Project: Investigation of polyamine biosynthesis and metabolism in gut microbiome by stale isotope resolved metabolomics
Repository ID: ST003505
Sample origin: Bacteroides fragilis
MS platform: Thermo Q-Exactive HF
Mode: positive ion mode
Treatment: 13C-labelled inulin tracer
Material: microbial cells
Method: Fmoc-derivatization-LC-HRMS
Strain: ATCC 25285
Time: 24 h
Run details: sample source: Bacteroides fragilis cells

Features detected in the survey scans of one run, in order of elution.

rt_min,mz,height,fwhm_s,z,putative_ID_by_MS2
13.64,150.027,1.9e7,14,-,
13.66,282.279,1.4e9,12,1,
13.66,265.253,2.3e7,12,1,C18H33O+
13.66,167.034,1.4e7,20,1,
13.67,563.551,6.3e7,9,1,C36H71N2O2+
13.67,279.159,3.7e7,20,-,
13.67,441.321,1.7e7,10,1,
13.67,261.148,9.1e6,19,-,C16H21O3+
13.68,381.300,2.0e7,10,1,
13.69,481.314,2.7e7,13,1,C25H46NaO7+
13.76,533.243,1.2e7,2,1,C34H33N2O4+
13.77,331.284,2.6e7,12,-,
13.77,313.274,2.5e7,10,-,
13.80,124.087,1.0e7,4,-,C6H10N3+
13.94,149.023,3.3e7,4,-,
13.99,124.087,2.4e7,2,1,
13.99,83.061,1.0e7,2,1,
13.99,123.079,8.5e6,4,1,
14.02,812.369,9.3e6,14,1,
14.07,312.326,1.5e7,16,1,
14.07,352.339,1.1e7,28,1,
14.21,124.087,9.4e6,4,-,
14.27,123.079,2.4e7,5,-,
14.33,338.331,1.1e7,5,-,
14.34,124.087,2.1e7,2,-,
14.36,226.180,5.4e7,10,1,C13H24NO2+
14.36,228.196,2.4e7,10,1,
14.36,209.154,1.3e7,10,1,C13H21O2+
14.36,408.308,2.1e7,13,1,
14.36,208.170,1.2e7,10,1,C13H22NO+
14.36,244.191,1.1e7,10,1,C13H26NO3+
14.44,338.341,1.6e9,26,1,FA 22:1 amide; C22H43NO [M+H]+
14.45,675.676,2.0e8,19,1,C44H87N2O2+
14.46,321.315,1.9e7,24,1,
14.47,338.366,9.8e6,27,1,
14.51,124.087,2.5e7,6,-,
14.51,123.079,1.0e7,3,-,
14.53,83.061,1.1e7,3,-,
14.71,124.087,1.1e7,2,-,C6H10N3+
14.73,408.308,1.4e7,12,1,
14.74,228.196,6.3e7,10,1,C13H26NO2+
14.74,226.180,4.6e7,10,1,C13H24NO2+
14.74,244.191,4.0e7,10,1,C13H26NO3+
14.74,208.170,9.7e6,11,1,C13H22NO+
14.74,209.154,9.5e6,11,1,C13H21O2+
14.81,334.310,9.8e6,25,1,C22H40NO+
14.82,83.061,8.9e6,5,-,
14.84,458.267,1.0e7,13,1,
14.84,214.217,5.5e7,14,-,
14.84,436.285,1.5e7,12,-,C28H38NO3+
14.90,459.302,9.3e6,17,1,
14.91,391.284,3.0e7,2,1,
14.91,547.259,2.9e7,2,1,
14.91,282.279,2.4e7,2,1,
14.91,124.087,2.3e7,3,1,C6H10N3+
14.91,179.086,1.6e7,19,-,
14.91,533.244,1.1e7,2,1,C34H33N2O4+
14.91,149.023,1.0e7,3,1,
14.92,83.061,1.1e7,4,-,
14.94,384.347,2.3e7,14,1,
14.95,406.329,1.3e7,12,1,C23H45NNaO3+
14.97,352.339,2.8e7,26,1,
15.08,83.061,1.2e7,4,-,
15.40,83.061,1.1e7,4,-,
15.42,124.087,1.5e7,2,-,C6H10N3+
15.52,284.295,5.7e8,14,1,
15.52,567.582,1.1e7,11,1,
15.52,111.021,9.5e6,7,-,
15.55,124.087,1.2e7,2,-,C6H10N3+
15.69,83.061,1.1e7,9,-,
15.72,124.087,1.1e7,3,1,C6H10N3+
15.80,83.061,1.2e7,3,-,
15.82,111.021,9.5e6,4,-,
15.86,310.310,1.6e8,12,1,
15.87,83.061,8.7e6,2,-,
15.90,83.061,1.6e7,4,-,
15.90,124.087,1.2e7,7,-,C6H10N3+
15.97,83.061,1.4e7,4,-,
15.98,228.232,1.3e8,15,1,
15.98,179.086,2.4e7,16,1,
15.98,488.256,1.5e7,17,1,
15.99,450.300,3.7e7,15,1,C29H40NO3+
15.99,272.222,1.6e7,15,1,C15H30NO3+
16.00,467.327,1.5e7,16,1,
16.01,472.282,3.8e7,15,1,
16.02,341.305,1.5e7,15,1,
16.04,359.316,2.0e7,15,-,MG 18:0; C21H42O4 [M+H]+
16.11,124.087,1.4e7,7,1,C6H10N3+
16.14,83.061,1.1e7,4,-,
16.17,83.061,1.4e7,2,1,
16.31,336.326,5.8e7,13,1,
16.39,452.316,8.8e6,13,1,C29H42NO3+
16.57,124.087,1.5e7,2,1,
16.57,82.538,9.4e6,3,-,
16.61,90.526,2.2e7,3,-,
16.63,111.039,1.5e7,3,-,
16.63,82.538,2.2e7,4,-,
16.66,102.034,1.1e8,2,-,
16.66,99.532,5.3e7,4,-,
16.66,125.986,4.8e7,3,-,
